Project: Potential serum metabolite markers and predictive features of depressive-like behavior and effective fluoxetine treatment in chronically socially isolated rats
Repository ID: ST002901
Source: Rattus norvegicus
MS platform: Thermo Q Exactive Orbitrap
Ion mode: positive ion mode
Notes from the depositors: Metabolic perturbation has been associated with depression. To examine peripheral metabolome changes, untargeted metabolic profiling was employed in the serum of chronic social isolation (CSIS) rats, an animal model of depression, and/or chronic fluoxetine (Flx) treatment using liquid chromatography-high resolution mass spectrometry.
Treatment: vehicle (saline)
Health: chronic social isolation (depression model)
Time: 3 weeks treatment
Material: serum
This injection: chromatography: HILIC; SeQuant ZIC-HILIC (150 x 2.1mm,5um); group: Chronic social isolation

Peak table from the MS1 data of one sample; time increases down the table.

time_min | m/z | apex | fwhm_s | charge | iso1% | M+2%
5.53 | 142.1224 | 7.3e4 | 17 | - | - | -
5.53 | 256.1094 | 6.3e4 | 23 | - | - | -
5.53 | 511.1277 | 5.6e4 | 13 | - | - | -
5.53 | 262.1028 | 5.6e4 | 13 | - | - | -
5.53 | 162.0758 | 5.5e4 | 40 | - | - | -
5.53 | 191.0448 | 5.1e4 | 20 | - | - | -
5.53 | 154.0607 | 4.7e4 | 13 | - | - | -
5.53 | 61.0414 | 4.3e4 | 46 | - | - | -
5.53 | 486.1012 | 4.2e4 | 13 | - | - | -
5.53 | 259.0587 | 4.2e4 | 13 | - | - | -
5.53 | 282.2782 | 3.5e4 | 96 | - | - | -
5.53 | 479.2194 | 3.3e4 | 23 | - | - | -
5.53 | 139.1115 | 3.1e4 | 40 | - | - | -
5.53 | 159.1237 | 3.0e4 | 46 | - | - | -
5.53 | 246.1332 | 2.8e4 | 40 | - | - | -
5.53 | 508.0829 | 2.8e4 | 13 | - | - | -
5.53 | 294.2265 | 2.8e4 | 126 | - | - | -
5.53 | 122.0842 | 2.6e4 | 99 | - | - | -
5.53 | 241.0815 | 2.5e4 | 63 | - | - | -
5.53 | 768.5505 | 2.5e4 | 43 | - | - | -
5.53 | 165.0912 | 2.4e4 | 27 | - | - | -
5.53 | 378.1744 | 2.3e4 | 33 | - | - | -
5.53 | 278.0935 | 2.2e4 | 76 | - | - | -
5.53 | 100.0721 | 2.1e4 | 46 | - | - | -
5.59 | 162.0547 | 4.3e5 | 20 | 1 | 9 | -
5.59 | 170.1172 | 2.2e5 | 53 | - | - | -
5.59 | 585.2694 | 1.8e5 | 20 | 1 | 31 | -
5.59 | 294.1266 | 9.0e4 | 17 | - | - | -
5.59 | 476.3725 | 8.3e4 | 13 | - | - | -
5.59 | 202.0529 | 7.9e4 | 20 | - | - | -
5.59 | 286.2006 | 6.6e4 | 13 | - | - | -
5.59 | 126.0217 | 5.4e4 | 17 | - | - | -
5.59 | 123.0803 | 2.8e4 | 96 | - | - | -
5.59 | 182.0479 | 2.8e4 | 13 | - | - | -
5.59 | 124.0585 | 2.3e4 | 99 | - | - | -
5.64 | 448.3411 | 1.6e6 | 13 | 1 | 28 | -
5.64 | 146.0597 | 1.5e5 | 10 | - | - | -
5.64 | 456.4039 | 1.3e5 | 13 | - | - | -
5.64 | 222.1846 | 6.5e4 | 13 | - | - | -
5.64 | 498.3233 | 5.7e4 | 23 | - | - | -
5.64 | 240.1953 | 3.9e4 | 20 | - | - | -
5.70 | 242.0111 | 1.2e6 | 23 | 1 | 8 | 4
5.70 | 454.3883 | 3.2e5 | 17 | 1 | 31 | -
5.70 | 224.1639 | 2.4e5 | 17 | - | - | -
5.70 | 450.3577 | 1.2e5 | 20 | 1 | 30 | -
5.70 | 414.1762 | 9.8e4 | 20 | - | - | -
5.70 | 446.3248 | 8.6e4 | 13 | - | - | -
5.70 | 250.0374 | 6.7e4 | 20 | - | - | -
5.70 | 226.1796 | 3.3e4 | 23 | - | - | -
5.70 | 280.0477 | 2.8e4 | 17 | - | - | -
5.70 | 410.3253 | 2.3e4 | 20 | - | - | -
5.75 | 146.0597 | 9.8e5 | 10 | 1 | 10 | -
5.75 | 84.0572 | 7.0e5 | 46 | - | - | -
5.75 | 152.1067 | 4.0e5 | 13 | - | - | -
5.75 | 452.3724 | 3.5e5 | 17 | 1 | 30 | -
5.75 | 233.1126 | 2.8e5 | 23 | - | - | -
5.75 | 187.0861 | 1.8e5 | 13 | - | - | -
5.75 | 379.1674 | 1.2e5 | 13 | - | - | -
5.75 | 123.0913 | 1.2e5 | 17 | - | - | -
5.75 | 442.3878 | 1.1e5 | 13 | - | - | -
5.75 | 111.0915 | 7.7e4 | 23 | - | - | -
5.75 | 445.2866 | 4.3e4 | 33 | - | - | -
5.75 | 440.3718 | 4.1e4 | 13 | - | - | -
5.75 | 600.4607 | 4.0e4 | 17 | - | - | -
5.75 | 85.0263 | 4.0e4 | 39 | - | - | -
5.75 | 538.2795 | 3.4e4 | 23 | - | - | -
5.75 | 462.2661 | 3.0e4 | 30 | - | - | -
5.75 | 200.1278 | 2.7e4 | 60 | - | - | -
5.81 | 533.3241 | 1.1e6 | 17 | 1 | 30 | 3
5.81 | 210.0756 | 9.5e5 | 20 | 1 | 12 | -
5.81 | 88.0391 | 8.1e5 | 119 | - | - | -
5.81 | 102.1274 | 4.8e5 | 10 | - | - | -
5.81 | 213.0588 | 4.7e5 | 13 | - | - | -
5.81 | 208.0964 | 2.5e5 | 17 | - | - | -
5.81 | 148.0713 | 2.1e5 | 13 | - | - | -
5.81 | 480.2763 | 2.1e5 | 23 | 1 | 28 | -
5.81 | 516.2974 | 2.1e5 | 17 | 1 | 29 | -
5.81 | 412.3407 | 1.9e5 | 17 | 1 | 31 | -
5.81 | 350.1199 | 1.7e5 | 20 | - | - | -
5.81 | 131.0448 | 1.2e5 | 13 | - | - | -
5.81 | 162.0910 | 1.2e5 | 23 | - | - | -
5.81 | 809.4435 | 1.2e5 | 17 | - | - | -
5.81 | 498.2871 | 1.1e5 | 23 | - | - | -
5.81 | 337.1618 | 9.6e4 | 20 | - | - | -
5.81 | 843.4265 | 8.9e4 | 13 | - | - | -
5.81 | 85.0276 | 8.1e4 | 36 | - | - | -
5.81 | 83.0803 | 7.1e4 | 40 | - | - | -
5.81 | 201.1674 | 4.8e4 | 36 | - | - | -
5.81 | 97.0395 | 2.5e4 | 83 | - | - | -
5.86 | 338.1652 | 1.2e6 | 20 | 1 | 7 | -
5.86 | 120.0805 | 6.9e5 | 36 | - | - | -
5.86 | 414.3565 | 6.2e5 | 17 | - | - | -
5.86 | 127.0499 | 3.8e5 | 20 | - | - | -
5.86 | 422.3250 | 3.5e5 | 17 | 1 | 30 | -
5.86 | 310.1273 | 2.6e5 | 20 | - | - | -
5.86 | 83.0517 | 1.2e5 | 23 | - | - | -
5.86 | 292.1171 | 5.2e4 | 26 | - | - | -
5.86 | 136.1117 | 2.4e4 | 17 | - | - | -
5.92 | 394.2940 | 4.3e5 | 16 | 1 | 19 | -
5.92 | 841.4122 | 1.3e5 | 13 | 1 | 41 | -
5.92 | 384.3095 | 9.0e4 | 20 | - | - | -
5.92 | 81.0472 | 5.1e4 | 46 | - | - | -
5.92 | 132.0656 | 3.7e4 | 13 | - | - | -
5.92 | 135.0914 | 3.5e4 | 30 | - | - | -
5.92 | 249.1336 | 2.4e4 | 13 | - | - | -
5.97 | 102.1275 | 1.5e6 | 16 | 1 | 6 | -
5.97 | 514.2820 | 1.4e6 | 13 | 1 | 28 | -
5.97 | 396.3098 | 8.5e5 | 16 | 1 | 26 | -
5.97 | 147.0913 | 7.9e5 | 13 | - | - | -
5.97 | 386.3253 | 5.9e5 | 16 | 1 | 21 | -
5.97 | 181.0790 | 3.8e5 | 16 | - | - | -
5.97 | 63.2740 | 2.7e5 | 13 | - | - | -
5.97 | 64.0159 | 2.4e5 | 76 | - | - | -
5.97 | 496.2716 | 2.1e5 | 16 | 1 | 31 | -
5.97 | 478.2604 | 1.4e5 | 13 | - | - | -
5.97 | 164.0525 | 1.1e5 | 13 | - | - | -
5.97 | 574.3137 | 1.1e5 | 16 | - | - | -
5.97 | 536.2639 | 9.1e4 | 16 | - | - | -
5.97 | 209.1280 | 5.7e4 | 16 | - | - | -
5.97 | 73.0277 | 4.4e4 | 23 | - | - | -
5.97 | 103.0540 | 4.4e4 | 17 | - | - | -
5.97 | 392.2780 | 4.1e4 | 30 | - | - | -
5.97 | 96.0573 | 3.0e4 | 139 | - | - | -
6.03 | 190.0495 | 1.3e6 | 16 | 1 | 9 | -
6.03 | 402.2110 | 1.2e6 | 16 | 1 | 20 | -
6.03 | 271.0916 | 1.0e6 | 13 | - | - | -
6.03 | 122.0961 | 8.7e5 | 13 | 1 | 7 | -
6.03 | 492.1850 | 5.0e5 | 10 | - | - | -
6.03 | 807.4285 | 4.4e5 | 13 | 1 | 40 | -
6.03 | 108.0680 | 3.7e5 | 221 | - | - | -
6.03 | 130.0496 | 2.4e5 | 23 | - | - | -
6.03 | 118.1224 | 2.1e5 | 23 | - | - | -
6.03 | 154.1222 | 1.5e5 | 13 | - | - | -
6.03 | 184.0600 | 1.0e5 | 16 | - | - | -
6.03 | 146.1172 | 8.6e4 | 23 | - | - | -
6.03 | 165.0463 | 8.1e4 | 76 | - | - | -
6.03 | 270.2050 | 8.1e4 | 13 | - | - | -
6.03 | 83.0798 | 7.1e4 | 69 | - | - | -
6.03 | 222.1484 | 4.7e4 | 36 | - | - | -
6.03 | 141.0656 | 4.6e4 | 23 | - | - | -
6.03 | 83.0751 | 4.0e4 | 30 | - | - | -
6.03 | 83.0450 | 3.4e4 | 23 | - | - | -
6.03 | 285.3337 | 3.3e4 | 79 | - | - | -
6.03 | 107.0602 | 3.2e4 | 92 | - | - | -
6.03 | 61.0270 | 2.8e4 | 36 | - | - | -
6.03 | 196.1328 | 2.5e4 | 26 | - | - | -
6.08 | 368.2785 | 1.4e6 | 13 | 1 | 22 | -
6.08 | 219.0971 | 9.6e5 | 20 | 1 | 11 | -
6.08 | 294.1403 | 1.2e5 | 23 | - | - | -
6.08 | 185.0706 | 1.2e5 | 16 | - | - | -
6.08 | 427.1158 | 1.1e5 | 23 | - | - | -
6.08 | 132.0805 | 1.1e5 | 16 | - | - | -
6.08 | 83.0536 | 9.9e4 | 30 | - | - | -
6.08 | 283.1603 | 7.4e4 | 40 | - | - | -
6.08 | 346.2216 | 7.2e4 | 13 | - | - | -
6.08 | 294.1317 | 6.6e4 | 20 | - | - | -
6.08 | 294.1809 | 4.7e4 | 33 | - | - | -
6.08 | 212.1488 | 4.0e4 | 115 | - | - | -
6.08 | 103.0630 | 2.3e4 | 30 | - | - | -
6.14 | 276.1434 | 1.1e6 | 23 | 1 | 13 | -
6.14 | 174.1121 | 6.6e5 | 23 | - | - | -
6.14 | 128.1067 | 5.6e5 | 23 | - | - | -
6.14 | 113.1070 | 4.1e5 | 10 | - | - | -
6.14 | 358.2941 | 2.8e5 | 13 | - | - | -
6.14 | 258.1328 | 2.5e5 | 20 | - | - | -
6.14 | 230.1382 | 1.9e5 | 20 | - | - | -
6.14 | 356.2785 | 1.1e5 | 20 | - | - | -
6.14 | 73.5372 | 1.1e5 | 20 | - | - | -
6.14 | 248.1485 | 8.2e4 | 30 | - | - | -
6.14 | 156.0652 | 6.8e4 | 13 | - | - | -
6.14 | 61.0280 | 4.2e4 | 10 | - | - | -
6.14 | 167.1176 | 4.0e4 | 20 | - | - | -
6.14 | 134.1204 | 3.9e4 | 16 | - | - | -
6.19 | 104.1068 | 1.7e6 | 66 | - | - | -
6.19 | 342.2628 | 7.2e5 | 16 | 1 | 20 | -
6.19 | 316.1357 | 5.8e5 | 20 | 1 | 15 | -
6.19 | 74.0963 | 5.0e5 | 106 | - | - | -
6.19 | 303.0701 | 2.9e5 | 23 | 1 | 15 | -
6.19 | 274.1101 | 1.0e5 | 13 | - | - | -
6.19 | 325.0517 | 9.1e4 | 16 | - | - | -
6.19 | 188.1641 | 8.8e4 | 13 | - | - | -
6.19 | 115.0539 | 8.0e4 | 13 | - | - | -
6.19 | 300.1675 | 7.6e4 | 36 | - | - | -
6.19 | 202.1434 | 5.9e4 | 13 | - | - | -
6.19 | 198.1121 | 5.4e4 | 46 | - | - | -
6.19 | 323.1526 | 5.2e4 | 16 | - | - | -
6.19 | 366.2626 | 5.2e4 | 16 | - | - | -
6.19 | 228.1589 | 4.8e4 | 46 | - | - | -
6.19 | 212.1276 | 3.5e4 | 16 | - | - | -
6.19 | 238.0745 | 3.4e4 | 26 | - | - | -
6.19 | 156.1016 | 3.1e4 | 29 | - | - | -
6.19 | 109.0714 | 3.0e4 | 122 | - | - | -
6.19 | 168.1379 | 2.5e4 | 63 | - | - | -
6.25 | 221.0359 | 1.6e6 | 16 | 1 | 12 | 33
6.25 | 365.1906 | 2.9e5 | 13 | - | - | -
6.25 | 150.0911 | 2.3e5 | 26 | - | - | -
6.25 | 186.0670 | 1.8e5 | 16 | - | - | -
6.25 | 234.0673 | 1.4e5 | 13 | - | - | -
6.25 | 168.1015 | 1.2e5 | 20 | - | - | -
6.25 | 63.0185 | 6.4e4 | 13 | - | - | -
